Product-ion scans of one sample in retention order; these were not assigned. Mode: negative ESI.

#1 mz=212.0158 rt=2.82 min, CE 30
92.0490	29
134.0267	5
136.0421	22
140.9998	32
146.0958	46
148.1115	100
156.0108	21

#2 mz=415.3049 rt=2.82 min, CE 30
71.4869	39
83.3884	47
142.6945	42
166.1011	50
173.3927	56
304.2001	62
314.8713	100

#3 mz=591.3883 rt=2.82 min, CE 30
71.0122	8
72.9915	2
75.0071	19
85.0279	29
87.0072	5
89.0226	3
95.0122	10
99.0070	12
103.0018	3
113.0227	54
115.0018	3
117.0176	5
129.0175	4
149.0591	40
157.0126	3
175.0231	12
400.3331	15
415.3564	15
573.3773	2
591.3881	100

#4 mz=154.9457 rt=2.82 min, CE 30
154.9109	1
154.9458	100

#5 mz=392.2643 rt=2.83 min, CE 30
191.0265	46
201.2191	100
220.8988	58
238.1931	53

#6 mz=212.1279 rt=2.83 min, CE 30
92.0489	32
134.0266	4
136.0420	23
140.9999	34
146.0958	45
148.1115	100
156.0108	22

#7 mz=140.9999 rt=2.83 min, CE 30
125.4550	87
132.9144	100

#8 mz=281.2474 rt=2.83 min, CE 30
70.3100	1
281.2474	100

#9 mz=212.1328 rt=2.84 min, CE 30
92.0489	26
136.0421	20
140.9998	31
146.0959	43
148.1115	100
156.0106	21

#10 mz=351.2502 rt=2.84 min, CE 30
269.2475	100
351.2509	20

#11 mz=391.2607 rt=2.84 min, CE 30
80.1090	18
198.1649	99
331.2655	100

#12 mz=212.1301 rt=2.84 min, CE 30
92.0490	33
134.0267	5
136.0422	24
140.9998	33
146.0959	48
148.1115	100
156.0106	17

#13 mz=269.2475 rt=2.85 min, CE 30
197.1978	1
269.2474	100

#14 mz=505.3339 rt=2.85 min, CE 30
96.8560	1
96.9584	2
115.9047	1
144.0941	1
186.0701	1
295.0660	1
339.8205	1
505.3339	100

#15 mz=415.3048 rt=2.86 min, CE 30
113.6864	71
135.3126	63
201.5478	100
314.8678	81

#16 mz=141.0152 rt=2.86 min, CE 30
71.9309	92
72.8789	87
90.9021	100
97.5143	90

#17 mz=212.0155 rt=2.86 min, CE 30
92.0489	33
136.0420	21
140.9998	30
146.0959	42
148.1115	100
156.0108	22
212.0147	6

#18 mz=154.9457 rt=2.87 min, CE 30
72.9914	1
154.9457	100

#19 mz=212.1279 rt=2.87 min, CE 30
92.0490	30
134.0266	5
136.0421	23
140.9998	29
146.0958	46
148.1115	100
156.0109	19

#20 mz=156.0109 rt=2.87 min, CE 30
78.9716	2
92.0489	46
156.0109	100

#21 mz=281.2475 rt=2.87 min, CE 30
70.3101	1
281.2474	100

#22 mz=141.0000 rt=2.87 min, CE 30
76.9022	99
82.6934	88
114.1217	100

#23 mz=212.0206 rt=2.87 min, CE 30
92.0490	29
134.0264	6
136.0420	22
140.9998	28
146.0959	51
148.1115	100
156.0110	21

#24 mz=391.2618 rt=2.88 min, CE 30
108.8466	12
201.2244	21
252.8710	13
331.2658	100

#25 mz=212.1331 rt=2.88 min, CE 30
92.0489	33
134.0263	5
136.0420	22
140.9998	35
146.0959	52
148.1116	100
156.0107	24

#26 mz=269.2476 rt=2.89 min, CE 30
269.1783	1
269.2475	100
269.3351	1

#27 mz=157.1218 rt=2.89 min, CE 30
75.0069	2
93.0522	3
96.9747	3
98.9376	3
113.9245	28
157.1218	100

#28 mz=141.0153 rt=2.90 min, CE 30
115.9553	100

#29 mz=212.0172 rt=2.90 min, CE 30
92.0489	28
134.0264	5
136.0421	24
140.9999	33
146.0958	47
148.1115	100
156.0110	23
212.0160	6

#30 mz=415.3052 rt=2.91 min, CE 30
70.9392	10
104.9505	10
203.0641	15
314.8712	100
332.8834	21
354.8677	10
378.8648	21
388.6828	10

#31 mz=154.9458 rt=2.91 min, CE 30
72.9912	1
99.0051	1
99.0134	1
154.9457	100

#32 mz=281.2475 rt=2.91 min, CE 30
281.2474	100

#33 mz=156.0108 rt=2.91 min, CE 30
79.9795	2
92.0488	49
156.0108	100

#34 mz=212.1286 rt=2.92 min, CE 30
92.0489	33
134.0261	5
136.0421	24
140.9997	35
146.0958	49
148.1115	100
156.0106	22

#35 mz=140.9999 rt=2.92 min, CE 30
73.5571	100
92.9585	100

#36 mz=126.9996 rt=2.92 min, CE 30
77.3946	96
103.9669	100
118.7145	88

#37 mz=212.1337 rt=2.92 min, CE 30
92.0489	32
134.0263	5
136.0420	22
140.9999	36
146.0959	52
148.1115	100
156.0109	22

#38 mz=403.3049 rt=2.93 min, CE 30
85.0528	52
200.2297	59
331.9835	51
391.2863	55
403.3076	100

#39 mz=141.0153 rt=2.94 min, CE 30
81.9049	87
89.1021	98
90.9455	91
96.1300	83
97.0532	98
99.9980	80
100.0304	98
102.1254	100
103.8981	88
105.0405	80
117.0231	76
131.8304	87
139.0964	75

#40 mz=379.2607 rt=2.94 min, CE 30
72.8809	41
76.8971	42
79.0926	40
105.0668	52
197.8721	99
283.2617	100
304.2092	43
314.8726	76

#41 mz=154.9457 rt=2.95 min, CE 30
72.9915	1
102.0563	1
154.9457	100

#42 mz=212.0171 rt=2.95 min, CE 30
92.0490	33
136.0421	22
140.9998	33
146.0958	54
148.1115	100
156.0108	26

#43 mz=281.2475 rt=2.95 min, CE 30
70.3100	1
281.2474	100

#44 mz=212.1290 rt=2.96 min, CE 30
92.0489	34
136.0421	24
140.9998	33
146.0958	55
148.1115	100
156.0110	22

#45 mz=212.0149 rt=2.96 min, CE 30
92.0489	32
134.0265	5
136.0420	26
140.9997	34
146.0958	45
148.1115	100
156.0107	24

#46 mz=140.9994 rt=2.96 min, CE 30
83.4325	89
114.9406	100
134.5664	95

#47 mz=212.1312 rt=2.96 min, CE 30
92.0489	35
134.0266	6
136.0420	21
140.9999	34
146.0959	48
148.1115	100
156.0106	24

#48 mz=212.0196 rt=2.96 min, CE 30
92.0490	33
134.0262	6
136.0420	24
140.9999	34
146.0959	54
148.1115	100
156.0107	23

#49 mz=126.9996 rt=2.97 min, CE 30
96.3259	100

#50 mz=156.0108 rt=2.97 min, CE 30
78.9719	2
79.9796	1
92.0490	45
156.0109	100

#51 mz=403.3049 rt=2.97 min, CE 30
83.9702	19
199.1756	82
244.0313	19
316.8598	21
403.3067	100

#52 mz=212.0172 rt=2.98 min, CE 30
92.0489	31
134.0264	5
136.0421	24
140.9998	33
146.0957	49
148.1115	100
156.0110	21

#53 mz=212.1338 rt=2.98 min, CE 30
92.0490	30
136.0421	26
140.9998	34
146.0959	51
148.1115	100
156.0108	22

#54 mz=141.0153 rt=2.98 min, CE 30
95.3302	99
98.9542	100

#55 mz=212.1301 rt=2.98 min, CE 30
92.0489	30
136.0421	24
140.9999	32
146.0959	44
148.1115	100
156.0110	21

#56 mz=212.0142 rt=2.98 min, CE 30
92.0489	28
134.0264	7
136.0421	21
140.9998	29
146.0958	46
148.1115	100
156.0106	22
212.0124	7

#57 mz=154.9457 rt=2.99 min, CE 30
72.9915	1
154.9458	100

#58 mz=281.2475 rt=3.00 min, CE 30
281.2474	100

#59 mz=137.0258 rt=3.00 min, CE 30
76.9684	11
79.4594	7
94.9790	100
97.5840	7
98.9852	9

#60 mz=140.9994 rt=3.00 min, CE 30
89.5383	100
136.5099	96

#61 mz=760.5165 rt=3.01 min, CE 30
197.9718	2
201.2182	4
368.9911	2
402.3255	3
433.2054	3
480.2767	20
737.6769	3
760.5165	100

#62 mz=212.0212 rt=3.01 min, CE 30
92.0489	30
134.0266	5
136.0421	26
140.9998	37
146.0958	48
148.1115	100
156.0108	21

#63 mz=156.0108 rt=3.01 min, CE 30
78.9719	2
79.9795	2
92.0489	42
156.0108	100

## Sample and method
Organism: Homo sapiens
Acquired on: Thermo Q Exactive Plus Orbitrap
Preparation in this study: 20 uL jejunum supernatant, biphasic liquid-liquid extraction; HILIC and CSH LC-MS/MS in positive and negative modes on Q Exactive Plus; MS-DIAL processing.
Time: time point 16
Material: jejunum lumen supernatant
Method: CSH, negative mode
Sample: factor: Time point 16
Data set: Metabolomics Analysis of Time-Series Gastrointestinal Lumen Samples
Repository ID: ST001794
